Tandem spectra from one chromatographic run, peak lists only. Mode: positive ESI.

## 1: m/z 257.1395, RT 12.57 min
103.073; 160 / 121.966; 237 / 122.067; 256 / 123.081; 205 / 146.060; 289 / 146.086; 179 / 172.079; 321 / 174.055; 244 / 174.810; 141 / 175.064; 641 / 175.221; 83 / 178.993; 244 / 186.064; 224 / 188.071; 1000 / 196.110; 276 / 196.864; 122 / 199.006; 231 / 205.045; 308

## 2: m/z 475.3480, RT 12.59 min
106.073; 515 / 137.095; 456 / 163.112; 485 / 185.155; 515 / 210.992; 437 / 226.946; 456 / 251.127; 456 / 259.077; 418 / 261.116; 534 / 261.159; 622 / 273.147; 553 / 275.130; 408 / 287.150; 427 / 307.198; 456 / 317.174; 437 / 362.228; 485 / 379.268; 485 / 388.330; 437 / 389.249; 456 / 409.230; 447 / 409.330; 427 / 413.322; 418 / 415.341; 456 / 417.244; 806 / 417.322; 476 / 429.199; 651 / 429.284; 447 / 429.331; 631 / 431.205; 408 / 431.288; 505 / 433.158; 427 / 435.311; 447 / 450.781; 524 / 472.468; 447 / 473.331; 1000 / 473.392; 699

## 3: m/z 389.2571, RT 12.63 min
108.019; 68 / 123.076; 69 / 161.088; 74 / 169.032; 61 / 178.984; 60 / 180.072; 71 / 180.216; 71 / 180.992; 60 / 185.131; 60 / 189.054; 74 / 190.046; 69 / 198.094; 68 / 215.119; 81 / 221.854; 71 / 222.988; 71 / 235.129; 63 / 251.153; 61 / 251.727; 72 / 263.169; 63 / 277.132; 66 / 288.140; 63 / 319.174; 61 / 329.171; 60 / 329.240; 66 / 330.252; 60 / 342.104; 64 / 349.814; 71 / 369.202; 63 / 373.278; 71 / 373.413; 63 / 375.195; 68 / 376.909; 83 / 381.743; 72 / 387.242; 169 / 387.296; 98 / 389.253; 1000

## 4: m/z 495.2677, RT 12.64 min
57.054; 115 / 90.978; 128 / 121.064; 117 / 123.040; 117 / 135.126; 125 / 139.079; 141 / 150.100; 139 / 151.184; 123 / 155.947; 123 / 158.965; 1000 / 161.129; 133 / 165.081; 115 / 181.081; 117 / 194.095; 131 / 209.083; 139 / 219.100; 115 / 220.000; 120 / 221.111; 152 / 226.951; 472 / 254.139; 136 / 264.164; 125 / 283.128; 117 / 297.125; 125 / 361.135; 144 / 369.114; 120 / 369.156; 123 / 399.339; 157 / 419.309; 128 / 453.271; 117 / 456.314; 139 / 461.306; 123 / 492.324; 125 / 492.738; 120 / 493.286; 232 / 493.354; 195 / 495.267; 139

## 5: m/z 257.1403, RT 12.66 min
109.068; 101 / 121.964; 171 / 124.898; 136 / 128.866; 77 / 140.939; 206 / 141.036; 150 / 146.057; 294 / 147.067; 150 / 148.065; 105 / 161.065; 157 / 162.049; 133 / 170.204; 140 / 172.112; 129 / 173.020; 136 / 175.063; 1000 / 176.071; 147 / 176.128; 42 / 178.008; 143 / 178.984; 150 / 188.074; 147 / 188.991; 126 / 189.075; 129 / 197.022; 217 / 199.064; 87 / 202.086; 168 / 236.064; 101

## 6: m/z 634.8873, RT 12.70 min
99.117; 68 / 111.081; 57 / 147.028; 72 / 157.097; 59 / 158.962; 234 / 189.859; 73 / 194.011; 59 / 197.048; 59 / 219.059; 59 / 226.953; 1000 / 227.948; 63 / 234.035; 67 / 250.078; 61 / 253.074; 59 / 261.145; 62 / 263.168; 67 / 268.161; 62 / 283.054; 62 / 283.265; 104 / 294.943; 62 / 321.210; 80 / 330.866; 70 / 334.253; 58 / 352.271; 82 / 361.157; 59 / 362.927; 156 / 447.349; 77 / 507.308; 67 / 519.470; 82 / 522.659; 61 / 529.525; 71 / 547.381; 68 / 567.353; 63 / 631.348; 61 / 631.489; 70 / 632.441; 101

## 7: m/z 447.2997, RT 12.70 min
133.082; 235 / 140.045; 270 / 172.829; 306 / 172.986; 281 / 178.994; 229 / 221.043; 260 / 221.149; 235 / 222.816; 235 / 233.125; 275 / 247.047; 250 / 259.135; 270 / 261.135; 250 / 271.125; 408 / 273.098; 255 / 277.142; 229 / 279.872; 260 / 291.243; 286 / 311.125; 291 / 316.905; 265 / 331.834; 245 / 337.166; 296 / 345.206; 250 / 347.306; 286 / 354.168; 240 / 363.169; 235 / 385.281; 235 / 389.210; 275 / 389.253; 270 / 393.766; 250 / 399.237; 469 / 404.297; 229 / 429.151; 245 / 445.233; 377 / 445.272; 780 / 445.323; 704 / 445.365; 1000

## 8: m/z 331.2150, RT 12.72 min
87.909; 644 / 109.101; 373 / 122.105; 509 / 141.116; 458 / 174.061; 559 / 175.068; 576 / 175.191; 152 / 188.075; 610 / 240.270; 1000 / 241.121; 763 / 245.168; 678 / 247.022; 627 / 263.954; 610 / 273.144; 373 / 278.147; 339 / 281.136; 728 / 315.189; 525 / 329.131; 542 / 329.191; 695

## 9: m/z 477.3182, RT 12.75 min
133.105; 285 / 136.970; 242 / 153.053; 274 / 164.949; 280 / 175.075; 280 / 193.049; 242 / 195.064; 253 / 209.017; 323 / 231.161; 274 / 233.150; 274 / 235.092; 263 / 265.108; 231 / 270.114; 242 / 276.166; 237 / 281.150; 274 / 288.124; 306 / 303.239; 274 / 309.174; 274 / 327.153; 263 / 343.227; 306 / 362.279; 263 / 365.190; 247 / 373.167; 253 / 379.143; 323 / 389.336; 237 / 416.353; 242 / 447.220; 237 / 474.363; 419 / 474.399; 430 / 474.832; 253 / 475.218; 247 / 475.271; 688 / 475.312; 807 / 475.348; 613 / 475.397; 511 / 477.312; 1000

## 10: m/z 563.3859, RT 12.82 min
158.963; 711 / 193.051; 114 / 207.111; 106 / 226.952; 879 / 256.133; 92 / 263.163; 108 / 282.315; 114 / 286.955; 104 / 289.175; 151 / 305.154; 96 / 310.315; 100 / 313.126; 112 / 319.223; 100 / 322.202; 94 / 364.380; 114 / 368.013; 94 / 379.153; 94 / 419.256; 100 / 431.294; 92 / 437.499; 104 / 447.274; 94 / 463.266; 98 / 487.398; 94 / 503.355; 102 / 504.392; 100 / 515.316; 112 / 528.326; 96 / 560.307; 100 / 560.392; 141 / 561.300; 143 / 561.338; 261 / 561.352; 104 / 561.371; 221 / 561.417; 187 / 561.457; 175 / 563.379; 1000

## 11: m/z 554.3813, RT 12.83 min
101.060; 292 / 155.063; 281 / 183.062; 298 / 195.086; 275 / 211.131; 316 / 215.122; 292 / 216.158; 281 / 216.921; 556 / 221.108; 287 / 226.949; 281 / 227.961; 263 / 253.068; 292 / 254.285; 263 / 263.159; 292 / 315.052; 298 / 319.195; 287 / 348.980; 345 / 352.885; 269 / 352.911; 269 / 395.787; 263 / 401.318; 304 / 417.363; 257 / 418.222; 269 / 419.252; 263 / 421.652; 339 / 489.263; 263 / 490.814; 310 / 523.821; 345 / 538.545; 281 / 551.363; 550 / 551.621; 339 / 552.290; 368 / 552.351; 854 / 552.385; 719 / 552.614; 795 / 554.375; 1000

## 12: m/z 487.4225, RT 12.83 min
123.039; 254 / 132.992; 254 / 192.153; 308 / 218.129; 290 / 229.090; 296 / 232.108; 254 / 237.169; 266 / 249.142; 266 / 249.164; 331 / 267.210; 284 / 267.236; 296 / 277.177; 355 / 291.192; 349 / 301.881; 260 / 319.190; 260 / 319.219; 272 / 325.161; 284 / 333.246; 284 / 347.191; 308 / 349.197; 266 / 351.376; 260 / 361.158; 326 / 403.222; 260 / 417.302; 260 / 425.239; 272 / 429.326; 479 / 430.282; 260 / 444.399; 284 / 449.328; 260 / 455.286; 266 / 456.254; 266 / 472.364; 320 / 484.441; 302 / 485.353; 816 / 485.388; 1000 / 485.787; 302

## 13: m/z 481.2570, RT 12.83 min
70.030; 258 / 101.066; 269 / 111.081; 247 / 130.164; 226 / 133.921; 274 / 139.109; 258 / 165.166; 253 / 189.081; 237 / 189.985; 274 / 193.084; 226 / 211.056; 247 / 218.258; 263 / 221.149; 231 / 225.052; 237 / 255.117; 306 / 263.127; 269 / 267.093; 274 / 271.151; 226 / 276.123; 290 / 277.169; 344 / 286.993; 253 / 307.150; 242 / 321.161; 247 / 343.229; 403 / 349.167; 280 / 362.244; 231 / 363.199; 231 / 364.258; 306 / 389.233; 242 / 391.278; 226 / 421.227; 258 / 422.265; 301 / 445.277; 237 / 446.277; 355 / 479.267; 527 / 481.261; 1000

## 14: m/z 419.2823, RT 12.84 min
69.909; 509 / 103.071; 386 / 107.086; 404 / 112.048; 447 / 120.092; 482 / 127.114; 412 / 137.056; 404 / 149.060; 412 / 155.076; 482 / 195.061; 421 / 198.170; 456 / 215.048; 395 / 225.091; 421 / 240.914; 430 / 249.123; 465 / 251.098; 500 / 260.968; 439 / 277.199; 491 / 285.047; 386 / 291.155; 465 / 293.147; 439 / 295.197; 421 / 297.173; 465 / 307.105; 421 / 345.210; 404 / 349.183; 386 / 359.230; 439 / 361.281; 404 / 362.271; 395 / 363.150; 404 / 375.153; 491 / 403.310; 439 / 417.270; 947 / 417.304; 1000 / 417.371; 755 / 417.734; 395

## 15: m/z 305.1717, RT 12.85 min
109.143; 232 / 118.079; 131 / 123.085; 227 / 135.082; 232 / 146.060; 192 / 147.065; 177 / 165.125; 182 / 175.064; 1000 / 177.096; 263 / 178.046; 222 / 185.145; 283 / 188.074; 252 / 189.083; 384 / 198.094; 172 / 202.079; 177 / 216.103; 51 / 221.126; 141 / 230.109; 192 / 231.117; 192 / 245.012; 237 / 258.147; 167 / 259.091; 278 / 261.061; 258 / 268.295; 182 / 270.189; 71 / 275.118; 141 / 291.179; 192 / 303.179; 202

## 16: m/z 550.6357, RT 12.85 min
107.047; 190 / 123.081; 213 / 124.121; 194 / 162.073; 213 / 163.006; 178 / 163.075; 217 / 167.110; 182 / 179.078; 186 / 180.078; 186 / 195.064; 186 / 201.038; 182 / 226.081; 202 / 253.106; 190 / 254.281; 324 / 263.321; 221 / 273.171; 186 / 282.321; 451 / 286.147; 186 / 289.138; 217 / 294.028; 237 / 306.125; 194 / 313.214; 182 / 315.218; 202 / 321.207; 178 / 393.222; 182 / 403.182; 194 / 441.371; 182 / 475.273; 221 / 485.365; 178 / 488.401; 178 / 512.383; 198 / 531.508; 182 / 548.195; 186 / 548.349; 206 / 548.443; 261 / 550.634; 1000

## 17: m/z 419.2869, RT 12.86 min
128.142; 500 / 164.877; 510 / 177.091; 480 / 191.062; 520 / 193.084; 412 / 194.050; 431 / 196.010; 500 / 215.062; 677 / 215.129; 421 / 219.141; 431 / 219.961; 510 / 223.089; 461 / 229.104; 471 / 230.099; 441 / 235.125; 490 / 237.117; 559 / 247.135; 402 / 255.162; 461 / 279.120; 382 / 294.137; 402 / 296.165; 382 / 321.143; 412 / 334.402; 549 / 349.159; 431 / 357.227; 500 / 358.210; 480 / 359.251; 431 / 361.222; 1000 / 363.245; 686 / 371.235; 421 / 373.262; 490 / 389.300; 500 / 401.254; 392 / 401.304; 696 / 417.263; 775 / 417.298; 813

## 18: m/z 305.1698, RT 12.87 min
118.061; 116 / 119.082; 161 / 146.062; 153 / 146.958; 149 / 147.065; 197 / 175.064; 1000 / 184.128; 193 / 188.071; 145 / 189.073; 133 / 202.092; 137 / 212.234; 125 / 216.102; 40 / 219.141; 108 / 230.117; 514 / 230.139; 52 / 231.130; 153 / 237.154; 84 / 272.162; 141 / 303.145; 116 / 303.178; 173 / 303.214; 72 / 305.171; 273

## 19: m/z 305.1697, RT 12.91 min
58.901; 137 / 83.068; 157 / 100.058; 171 / 120.832; 97 / 122.096; 147 / 124.041; 40 / 149.097; 187 / 164.958; 94 / 174.045; 124 / 175.063; 1000 / 176.062; 100 / 179.104; 154 / 188.077; 177 / 189.074; 221 / 202.083; 301 / 203.086; 147 / 216.114; 124 / 220.132; 141 / 226.120; 104 / 230.178; 87 / 231.121; 141 / 235.123; 110 / 242.191; 117 / 271.145; 117 / 271.204; 124 / 288.177; 100 / 289.141; 141 / 290.181; 74 / 291.182; 164 / 303.120; 151

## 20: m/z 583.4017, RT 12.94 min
67.009; 274 / 221.084; 231 / 226.954; 1000 / 243.942; 591 / 248.046; 212 / 264.931; 221 / 279.120; 284 / 291.158; 212 / 307.198; 212 / 339.201; 216 / 359.272; 250 / 361.119; 264 / 362.925; 226 / 378.901; 245 / 387.201; 332 / 430.934; 298 / 438.311; 231 / 453.279; 245 / 473.036; 231 / 480.262; 226 / 515.433; 212 / 516.349; 221 / 517.349; 231 / 517.391; 279 / 542.314; 221 / 543.274; 260 / 547.378; 231 / 551.320; 231 / 581.266; 336 / 581.343; 553

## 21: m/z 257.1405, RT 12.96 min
57.911; 215 / 77.024; 122 / 104.952; 126 / 109.097; 148 / 111.081; 152 / 116.052; 141 / 123.101; 148 / 130.077; 215 / 132.076; 111 / 146.057; 178 / 147.065; 370 / 159.071; 130 / 161.050; 163 / 162.049; 115 / 175.064; 1000 / 176.079; 196 / 178.989; 204 / 181.115; 144 / 186.063; 148 / 188.068; 289 / 189.075; 159 / 200.102; 174 / 202.089; 56 / 207.062; 119 / 231.127; 137 / 241.050; 148 / 257.137; 137

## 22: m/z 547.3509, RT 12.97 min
107.979; 500 / 108.052; 480 / 122.032; 559 / 137.054; 461 / 139.115; 500 / 165.053; 480 / 207.105; 529 / 226.953; 1000 / 233.143; 490 / 238.160; 500 / 250.122; 716 / 252.068; 500 / 259.032; 480 / 260.161; 510 / 288.224; 529 / 303.148; 480 / 305.165; 529 / 306.188; 490 / 307.150; 480 / 437.237; 471 / 449.289; 490 / 473.408; 529 / 483.202; 480 / 485.379; 667 / 487.408; 696 / 490.333; 510 / 498.249; 520 / 499.407; 471 / 530.432; 529 / 544.328; 579 / 544.457; 608 / 545.308; 686 / 545.320; 667 / 545.367; 951 / 545.416; 853 / 547.352; 892

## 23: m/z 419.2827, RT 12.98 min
120.081; 548 / 123.076; 583 / 147.007; 619 / 155.071; 488 / 166.095; 607 / 167.097; 666 / 182.804; 524 / 191.148; 631 / 193.087; 548 / 212.023; 500 / 217.049; 571 / 222.154; 500 / 229.008; 631 / 235.129; 714 / 247.167; 535 / 248.131; 524 / 251.133; 655 / 254.178; 488 / 279.144; 500 / 285.051; 595 / 291.235; 678 / 293.147; 1000 / 321.104; 500 / 327.172; 535 / 333.197; 500 / 347.125; 583 / 359.179; 548 / 359.215; 535 / 360.213; 607 / 361.200; 607 / 372.244; 655 / 373.308; 500 / 401.307; 762 / 415.974; 500 / 417.252; 714 / 417.329; 892

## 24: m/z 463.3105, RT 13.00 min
80.010; 141 / 122.092; 112 / 145.052; 122 / 150.070; 112 / 189.084; 196 / 193.087; 159 / 217.143; 114 / 234.081; 139 / 237.111; 134 / 238.105; 134 / 259.104; 117 / 291.162; 117 / 293.165; 114 / 299.166; 122 / 316.123; 129 / 323.301; 119 / 358.327; 112 / 362.279; 131 / 363.280; 112 / 374.352; 119 / 389.245; 191 / 391.243; 112 / 391.302; 146 / 398.222; 139 / 401.312; 131 / 415.191; 129 / 433.720; 127 / 443.255; 114 / 443.351; 129 / 445.243; 117 / 447.219; 117 / 461.274; 208 / 461.307; 179 / 461.357; 275 / 461.781; 124 / 463.304; 1000

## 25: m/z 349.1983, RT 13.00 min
94.063; 667 / 96.926; 592 / 109.095; 648 / 118.971; 685 / 123.040; 759 / 123.085; 685 / 132.983; 667 / 162.050; 1000 / 165.051; 315 / 187.102; 648 / 190.886; 685 / 193.084; 611 / 201.151; 148 / 205.094; 648 / 216.059; 463 / 223.946; 315 / 233.112; 685 / 237.114; 981 / 241.795; 518 / 244.819; 555 / 249.104; 444 / 249.129; 833 / 272.139; 981 / 279.164; 852 / 289.156; 574 / 291.169; 667 / 293.165; 259 / 299.752; 222 / 307.150; 648 / 346.202; 407 / 347.169; 592 / 347.200; 704

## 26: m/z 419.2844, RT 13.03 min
112.054; 466 / 150.027; 330 / 155.071; 415 / 175.115; 475 / 176.162; 356 / 179.103; 390 / 185.031; 407 / 193.161; 339 / 195.064; 441 / 195.097; 330 / 221.087; 407 / 225.160; 330 / 232.090; 424 / 235.121; 373 / 251.156; 347 / 277.149; 364 / 285.148; 390 / 289.124; 339 / 317.161; 356 / 319.230; 534 / 321.211; 364 / 323.215; 339 / 329.167; 347 / 332.356; 373 / 361.211; 347 / 361.247; 457 / 363.192; 330 / 371.252; 491 / 373.197; 347 / 373.259; 356 / 375.207; 356 / 387.198; 339 / 401.290; 813 / 414.275; 398 / 417.253; 1000 / 417.313; 627

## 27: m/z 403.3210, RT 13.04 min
81.909; 538 / 133.103; 667 / 156.902; 484 / 161.134; 527 / 165.048; 505 / 175.036; 505 / 181.083; 430 / 193.090; 484 / 205.091; 441 / 226.951; 452 / 235.120; 452 / 247.198; 505 / 255.159; 893 / 262.111; 419 / 273.171; 473 / 277.106; 430 / 277.139; 430 / 303.110; 419 / 309.166; 473 / 314.780; 419 / 316.162; 527 / 331.208; 441 / 333.173; 430 / 336.166; 495 / 339.117; 495 / 339.961; 548 / 343.202; 581 / 345.243; 441 / 347.207; 484 / 349.212; 516 / 356.213; 462 / 359.171; 430 / 401.204; 1000 / 401.239; 893 / 401.254; 979 / 403.316; 656

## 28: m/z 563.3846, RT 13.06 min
118.941; 59 / 120.984; 72 / 123.090; 63 / 158.152; 66 / 158.964; 240 / 159.967; 60 / 183.057; 63 / 190.939; 56 / 191.820; 68 / 195.131; 58 / 205.114; 66 / 207.137; 76 / 213.117; 60 / 226.952; 1000 / 227.961; 115 / 237.004; 56 / 238.124; 59 / 270.317; 75 / 282.317; 104 / 287.715; 58 / 301.198; 67 / 306.244; 64 / 308.198; 63 / 319.263; 75 / 321.133; 56 / 348.227; 63 / 356.942; 60 / 427.323; 118 / 498.437; 67 / 547.511; 73 / 560.333; 58 / 561.348; 96 / 561.362; 129 / 561.433; 109 / 561.526; 58 / 563.377; 530

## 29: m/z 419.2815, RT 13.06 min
53.001; 222 / 55.047; 208 / 99.111; 213 / 143.146; 232 / 150.029; 237 / 153.062; 242 / 165.089; 208 / 171.063; 266 / 175.037; 217 / 205.085; 203 / 205.122; 227 / 251.128; 232 / 263.166; 246 / 279.194; 217 / 288.259; 246 / 289.145; 256 / 290.137; 251 / 292.131; 237 / 305.183; 275 / 317.151; 314 / 327.177; 222 / 329.197; 227 / 349.203; 227 / 349.231; 208 / 359.237; 246 / 359.274; 217 / 361.276; 386 / 368.996; 222 / 371.245; 372 / 400.294; 208 / 402.316; 246 / 417.248; 295 / 417.261; 232 / 417.277; 507 / 417.363; 343 / 419.279; 1000

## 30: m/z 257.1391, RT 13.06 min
46.020; 164 / 93.058; 336 / 95.075; 361 / 109.077; 262 / 110.068; 213 / 119.084; 426 / 130.067; 394 / 134.088; 320 / 135.092; 303 / 147.071; 606 / 158.059; 295 / 175.065; 1000 / 176.033; 205 / 176.065; 287 / 178.120; 123 / 178.987; 320 / 186.050; 115 / 188.072; 795 / 188.986; 295 / 189.087; 303 / 204.103; 90 / 249.991; 320

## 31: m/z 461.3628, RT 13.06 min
115.077; 345 / 123.083; 387 / 165.089; 352 / 181.087; 359 / 191.142; 387 / 192.027; 345 / 199.101; 324 / 215.133; 395 / 221.118; 366 / 221.855; 416 / 234.084; 359 / 251.144; 338 / 257.176; 338 / 265.136; 345 / 275.175; 416 / 279.201; 338 / 283.270; 437 / 287.150; 345 / 291.077; 331 / 291.132; 324 / 326.246; 331 / 356.307; 366 / 361.162; 437 / 362.283; 331 / 371.236; 331 / 383.293; 366 / 389.256; 472 / 391.236; 359 / 391.271; 416 / 403.314; 324 / 432.254; 359 / 459.240; 465 / 459.250; 648 / 459.345; 655 / 459.378; 479 / 461.364; 1000

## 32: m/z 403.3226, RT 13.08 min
52.024; 448 / 109.103; 529 / 161.010; 644 / 161.131; 471 / 163.072; 563 / 177.117; 632 / 178.136; 425 / 181.150; 483 / 183.059; 540 / 193.084; 425 / 223.128; 460 / 223.148; 414 / 231.090; 494 / 233.116; 529 / 243.267; 598 / 249.188; 552 / 250.916; 483 / 261.116; 563 / 261.157; 540 / 273.167; 437 / 285.178; 529 / 291.158; 586 / 313.192; 552 / 317.199; 506 / 329.199; 425 / 331.149; 540 / 331.199; 425 / 343.180; 460 / 345.164; 506 / 346.246; 506 / 347.169; 460 / 347.243; 437 / 349.185; 540 / 355.235; 460 / 389.202; 414 / 401.276; 1000

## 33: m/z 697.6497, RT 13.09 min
109.149; 343 / 143.967; 308 / 150.129; 357 / 153.052; 336 / 185.109; 371 / 209.117; 413 / 221.119; 287 / 226.952; 1000 / 284.949; 315 / 294.948; 594 / 311.304; 587 / 362.928; 972 / 363.191; 301 / 382.084; 392 / 405.226; 441 / 409.975; 315 / 414.367; 287 / 418.974; 287 / 422.896; 399 / 423.230; 287 / 426.878; 420 / 430.912; 615 / 444.919; 287 / 452.910; 336 / 491.307; 301 / 492.300; 399 / 560.447; 308 / 588.064; 413 / 629.504; 301 / 665.435; 371 / 693.570; 315 / 695.290; 294 / 695.427; 357 / 695.573; 608 / 695.646; 392 / 697.649; 665

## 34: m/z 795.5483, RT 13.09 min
91.974; 481 / 123.094; 457 / 136.118; 295 / 158.962; 566 / 159.209; 295 / 175.136; 450 / 189.053; 326 / 217.163; 287 / 218.935; 302 / 226.952; 1000 / 228.962; 302 / 235.156; 333 / 265.141; 333 / 275.124; 302 / 279.123; 310 / 281.149; 302 / 310.760; 318 / 352.903; 659 / 365.147; 341 / 395.125; 318 / 399.262; 326 / 419.019; 326 / 429.349; 310 / 449.186; 295 / 451.129; 411 / 464.169; 326 / 479.242; 364 / 505.409; 403 / 515.260; 426 / 529.401; 295 / 529.433; 395 / 654.908; 341 / 659.306; 295 / 706.492; 310 / 730.654; 380 / 760.174; 512

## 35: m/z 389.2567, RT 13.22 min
121.099; 173 / 125.112; 274 / 133.082; 183 / 169.081; 77 / 183.135; 163 / 193.081; 221 / 208.930; 159 / 218.126; 96 / 225.073; 183 / 227.114; 260 / 235.132; 264 / 239.880; 91 / 248.128; 125 / 250.809; 144 / 251.121; 135 / 261.183; 207 / 276.927; 178 / 281.189; 183 / 283.215; 91 / 283.259; 87 / 285.245; 135 / 289.148; 144 / 291.882; 154 / 312.890; 154 / 319.184; 168 / 321.050; 240 / 323.150; 62 / 327.173; 202 / 327.227; 96 / 331.196; 188 / 333.195; 168 / 387.214; 173 / 387.296; 197 / 389.252; 1000

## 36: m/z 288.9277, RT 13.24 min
137.088; 281 / 141.997; 312 / 146.063; 273 / 150.195; 164 / 156.892; 367 / 160.886; 289 / 172.865; 258 / 174.907; 656 / 175.065; 1000 / 176.075; 367 / 176.826; 148 / 177.226; 227 / 178.902; 117 / 186.920; 273 / 188.069; 719 / 190.872; 297 / 192.181; 70 / 192.904; 211 / 193.015; 399 / 201.880; 305 / 206.055; 414 / 208.877; 539 / 209.106; 312 / 216.849; 180 / 216.958; 258 / 225.886; 266 / 226.946; 399 / 240.794; 320 / 270.120; 289 / 286.939; 328 / 287.158; 312

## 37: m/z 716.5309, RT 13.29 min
73.091; 278 / 78.892; 209 / 109.105; 217 / 147.113; 187 / 149.135; 156 / 164.008; 165 / 184.073; 235 / 213.989; 156 / 219.138; 183 / 223.127; 222 / 237.227; 330 / 265.255; 170 / 271.092; 161 / 280.275; 161 / 288.927; 213 / 345.909; 196 / 350.898; 174 / 374.443; 161 / 377.252; 200 / 419.259; 204 / 426.167; 209 / 427.836; 183 / 449.059; 309 / 462.302; 165 / 474.834; 174 / 486.286; 204 / 567.897; 191 / 575.502; 1000 / 576.511; 822 / 607.273; 261 / 625.068; 191 / 662.734; 244 / 669.438; 174 / 699.116; 230 / 706.793; 161 / 714.508; 187

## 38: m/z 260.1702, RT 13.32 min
79.069; 238 / 101.951; 225 / 112.968; 169 / 121.106; 269 / 131.108; 369 / 134.923; 256 / 136.065; 294 / 142.040; 263 / 144.912; 350 / 146.060; 281 / 146.934; 244 / 147.069; 250 / 147.903; 294 / 148.943; 181 / 152.835; 275 / 152.895; 281 / 152.958; 219 / 153.091; 238 / 156.947; 281 / 168.921; 213 / 172.933; 306 / 175.061; 1000 / 176.071; 350 / 183.038; 275 / 186.919; 281 / 188.076; 281 / 189.085; 381 / 189.936; 300 / 194.905; 288 / 195.987; 219 / 200.065; 294 / 206.919; 231 / 208.962; 231 / 227.991; 294 / 232.081; 188 / 256.722; 206

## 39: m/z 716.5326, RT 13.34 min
97.071; 114 / 120.964; 144 / 122.094; 134 / 151.147; 114 / 164.009; 164 / 182.941; 174 / 228.923; 144 / 265.242; 164 / 288.897; 151 / 308.309; 121 / 310.076; 151 / 310.690; 178 / 311.256; 198 / 313.178; 114 / 337.104; 154 / 339.267; 144 / 369.745; 128 / 419.256; 154 / 434.250; 111 / 466.802; 131 / 489.690; 164 / 519.892; 181 / 532.488; 148 / 552.256; 144 / 552.536; 151 / 558.842; 131 / 564.904; 168 / 572.469; 114 / 572.512; 134 / 574.862; 138 / 575.503; 1000 / 576.508; 691 / 576.562; 128 / 577.503; 245 / 609.438; 128 / 712.499; 121

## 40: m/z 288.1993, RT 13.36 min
91.053; 192 / 97.985; 160 / 100.011; 144 / 115.049; 156 / 123.081; 176 / 127.890; 156 / 130.039; 196 / 138.062; 208 / 139.008; 144 / 146.927; 184 / 157.015; 160 / 158.933; 208 / 160.992; 176 / 174.896; 200 / 175.067; 160 / 176.070; 156 / 177.072; 196 / 177.992; 144 / 180.914; 236 / 183.000; 184 / 187.053; 144 / 188.911; 224 / 189.073; 184 / 191.026; 200 / 192.918; 204 / 193.937; 176 / 196.930; 180 / 202.089; 192 / 209.077; 176 / 218.867; 192 / 218.891; 172 / 230.942; 184 / 244.944; 212 / 246.910; 208 / 265.800; 172 / 288.196; 1000

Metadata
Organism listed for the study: Bacteria
Instrument: maXis
Run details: material: bacterial culture; method: maXis LC-MS/MS; health: cystic fibrosis; medium: ISP2
Data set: CF sputum bacterial isolates
